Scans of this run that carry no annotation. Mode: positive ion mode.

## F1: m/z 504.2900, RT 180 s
92.0558 39
103.0392 55
103.0736 36
191.0925 37
193.1611 50
202.1102 45
211.1673 61
238.0112 35
293.0545 35
334.8637 37
341.2253 44
373.2155 39
434.9062 38
441.2646 42
443.3017 37
470.6911 45
487.2800 100
488.2766 44

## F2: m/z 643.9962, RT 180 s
136.0764 70
150.0956 100
258.1525 64
261.1797 56
265.1068 58
293.0675 78
325.0926 61
368.1218 54
412.1778 72
454.1477 56
496.3661 53
557.7175 74
606.1056 70
607.3976 53
608.7402 66
641.2943 55
641.3386 58
641.3813 52

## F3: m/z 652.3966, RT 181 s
89.0565 20
133.0841 36
175.0976 7
177.1112 26
179.1114 6
217.1316 7
221.1328 22
234.9628 9
283.1984 6
371.2398 7
396.6895 7
427.0909 8
476.5419 9
485.4214 7
561.5842 6
578.5192 7
635.3869 100
636.3824 25

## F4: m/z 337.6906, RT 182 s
89.0591 100
133.0836 61
177.1040 27
181.0492 42
187.0780 26
221.1390 25
231.0744 34
233.0735 25
233.1028 29
293.1413 25
297.0937 26
298.6973 29
315.1132 26
315.1574 73
329.1815 38
329.6955 31
336.0964 28
336.1681 36

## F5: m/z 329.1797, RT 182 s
109.0657 49
123.1157 86
133.0862 76
168.0472 41
177.1107 100
188.0968 76
240.1501 50
270.9267 51
276.9054 42
279.0707 62
283.1713 87
284.1850 46
287.1478 59
301.1265 51
303.1414 46
312.9323 62
315.0922 53
329.1816 52

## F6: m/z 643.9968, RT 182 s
133.0988 58
197.0392 68
243.1290 64
247.1530 74
266.1595 91
303.0823 100
348.0312 65
370.8996 61
393.2187 71
425.8550 65
480.5827 59
499.2983 65
505.0033 79
523.9813 58
538.8469 67
539.6233 87
542.4942 78
565.1721 99

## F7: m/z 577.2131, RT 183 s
102.0902 73
177.1155 78
183.0616 58
191.0338 52
197.0859 50
219.1007 45
319.0941 51
328.9477 47
349.1467 66
367.2411 63
446.8579 47
481.3620 54
490.2833 50
517.3226 67
520.9969 100
521.8217 45
535.1912 46
566.6175 65

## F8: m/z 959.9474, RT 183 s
151.0376 42
352.9758 44
450.9312 47
481.4681 42
483.7635 71
493.5823 55
561.3929 49
581.9492 42
618.8352 44
643.5042 47
657.9567 42
713.2838 87
733.2776 58
735.8326 44
798.2296 44
885.2255 54
917.6780 60
957.9677 100

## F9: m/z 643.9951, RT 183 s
181.0470 55
303.1234 63
308.0596 69
325.0941 79
348.1724 66
411.0825 74
445.1194 61
463.1320 68
480.3151 66
482.1017 70
485.0987 76
529.7144 71
531.5302 76
543.8843 76
555.1328 65
569.9113 71
570.1760 100
641.9548 95

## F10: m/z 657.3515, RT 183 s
157.0757 68
185.0983 94
229.0511 70
341.2092 70
424.8292 91
427.8415 78
441.4734 75
446.9956 72
485.8765 80
500.0039 70
508.0745 77
511.0590 71
520.9868 67
611.5620 100
617.3157 66
619.2635 79
626.2246 64
637.1682 82

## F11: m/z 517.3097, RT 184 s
89.0575 73
103.0734 87
133.0844 55
147.1011 100
177.1100 23
191.1326 49
211.0943 26
229.1143 18
241.1584 17
254.9903 20
284.1043 17
396.1289 22
451.6935 21
455.9847 18
472.8622 19
488.2739 17
496.2242 17
509.5492 17

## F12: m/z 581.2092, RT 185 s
183.0648 10
218.0908 12
219.1002 20
231.1044 17
271.1118 10
279.1421 9
329.0779 9
337.1202 11
352.1151 9
360.1734 9
380.3677 11
385.1620 9
401.1574 100
403.1761 27
404.1674 9
419.1644 30
476.9458 9
496.0617 12

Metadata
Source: Homo sapiens
MS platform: maXis
Preparation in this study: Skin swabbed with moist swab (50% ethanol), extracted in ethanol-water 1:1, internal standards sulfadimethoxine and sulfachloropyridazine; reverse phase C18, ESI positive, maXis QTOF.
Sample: extract: ethanol-water 1:1; material: facial skin swab; clinical group: healthy; method: C18 reverse phase, ESI positive, maXis
Study: Shiseido skin samples
Tags: skin, beauty products
MassIVE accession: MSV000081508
